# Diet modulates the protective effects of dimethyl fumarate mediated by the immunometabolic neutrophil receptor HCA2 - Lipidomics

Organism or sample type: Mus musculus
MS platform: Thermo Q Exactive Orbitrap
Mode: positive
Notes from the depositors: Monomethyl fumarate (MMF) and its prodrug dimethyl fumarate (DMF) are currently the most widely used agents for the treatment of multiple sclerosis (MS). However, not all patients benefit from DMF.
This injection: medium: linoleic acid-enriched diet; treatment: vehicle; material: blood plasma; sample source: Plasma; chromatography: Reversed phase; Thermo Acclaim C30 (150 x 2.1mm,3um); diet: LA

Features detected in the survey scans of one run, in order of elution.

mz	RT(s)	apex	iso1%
1015.996	335	2.4e5	177
484.436	335	2.3e5	-
612.163	335	2.1e5	-
963.628	335	2.1e5	-
970.132	338	9.4e5	-
822.042	338	4.0e5	-
882.081	338	2.7e5	-
915.603	338	2.3e5	-
651.385	340	9.8e5	-
473.323	340	5.1e5	-
957.623	340	4.9e5	-
624.447	342	1.4e6	-
925.602	342	6.1e5	50
914.848	342	4.8e5	112
441.297	342	4.5e5	-
942.955	342	4.0e5	-
986.645	342	3.9e5	195
892.330	342	3.4e5	167
1243.471	342	2.9e5	-
694.502	342	2.7e5	-
954.620	342	2.3e5	-
582.449	342	2.3e5	-
870.066	342	2.2e5	-
1170.429	342	2.2e5	-
1429.004	344	1.2e6	-
737.482	344	8.6e5	34
796.549	344	8.5e5	51
685.469	344	8.3e5	50
948.622	344	5.1e5	-
877.325	344	4.6e5	71
838.560	344	4.5e5	54
1105.518	344	4.4e5	-
822.796	344	4.4e5	-
892.079	344	4.2e5	117
937.615	344	3.8e5	-
903.336	344	3.7e5	144
859.563	344	3.7e5	-
1037.009	344	3.1e5	-
986.461	344	3.1e5	-
881.324	344	3.0e5	-
899.338	344	3.0e5	-
1212.776	344	2.9e5	-
1243.136	344	2.8e5	-
1184.098	344	2.7e5	-
870.317	344	2.6e5	115
760.516	348	7.5e6	42
480.278	348	6.8e6	26
782.498	348	5.9e6	51
738.534	348	4.7e6	46
498.289	348	4.5e6	27
1476.062	348	2.3e6	114
750.508	348	2.3e6	45
610.421	348	2.2e6	28
462.267	348	2.0e6	32
1542.007	348	1.6e6	110
850.485	348	1.6e6	60
1520.025	348	1.5e6	93
820.548	348	1.1e6	47
780.554	348	9.8e5	-
772.490	348	8.5e5	-
918.474	348	8.4e5	63
720.522	348	7.9e5	-
903.590	348	6.3e5	-
881.828	348	5.7e5	-
629.502	348	5.6e5	-
844.055	348	5.6e5	111
899.842	348	5.5e5	-
870.571	348	5.5e5	-
818.589	348	5.0e5	-
877.577	348	4.5e5	91
789.022	348	4.3e5	-
840.573	348	4.1e5	-
866.822	348	3.9e5	88
971.971	348	3.8e5	117
888.332	348	3.7e5	102
770.533	348	3.7e5	-
1125.395	348	3.7e5	70
902.582	348	3.6e5	-
1197.766	348	3.5e5	-
867.475	348	3.4e5	-
1001.321	348	3.3e5	-
1140.409	348	3.3e5	-
1030.671	348	3.2e5	-
1229.130	348	3.2e5	-
1140.744	348	3.2e5	-
1003.904	348	3.0e5	-
1213.450	348	2.9e5	179
1096.717	348	2.9e5	-
842.590	348	2.8e5	-
1228.461	348	2.8e5	-
1169.760	348	2.8e5	163
1154.749	348	2.7e5	108
1110.050	348	2.6e5	-
1243.806	348	2.4e5	-
910.847	348	2.2e5	-
1111.393	348	2.1e5	-
818.535	348	2.1e5	-
767.763	348	2.1e5	-
695.510	351	1.3e7	42
606.449	351	1.2e7	33
